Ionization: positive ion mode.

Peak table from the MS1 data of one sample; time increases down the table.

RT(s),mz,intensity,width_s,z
1060,671.628,2.3e1,7,-
1060,1450.723,2.2e1,6,-
1060,1353.760,2.1e1,4,-
1060,722.429,1.7e1,8,-
1061,1142.731,3.9e1,7,-
1061,553.549,3.7e1,10,-
1061,716.680,3.7e1,5,-
1061,614.558,3.6e1,3,-
1061,977.779,2.9e1,4,-
1061,539.523,2.5e1,4,-
1061,1414.656,2.2e1,6,-
1061,650.844,1.5e1,6,-
1061,1022.664,5.2e1,4,-
1061,609.612,4.4e1,6,-
1061,730.704,3.7e1,6,-
1061,642.579,3.6e1,3,-
1061,1278.686,3.4e1,5,-
1061,1149.773,3.2e1,10,-
1061,549.510,2.9e1,4,-
1061,635.878,2.6e1,3,-
1062,938.762,5.3e1,10,1
1062,663.651,4.5e1,14,-
1062,661.634,4.1e1,20,-
1062,611.625,3.0e1,6,-
1062,546.490,2.9e1,5,-
1062,653.663,2.8e1,5,-
1062,567.895,2.6e1,7,-
1062,1414.680,2.5e1,11,-
1062,1181.731,2.2e1,6,-
1062,1249.696,1.9e1,5,-
1062,954.730,1.8e1,8,-
1062,537.907,5.5e1,14,-
1062,623.624,4.5e1,6,-
1062,602.551,4.4e1,4,-
1062,563.528,3.5e1,8,-
1062,598.823,2.0e1,5,-
1062,471.325,2.0e1,2,-
1063,666.672,5.4e1,3,-
1063,673.890,5.4e1,12,-
1063,1178.768,3.8e1,3,-
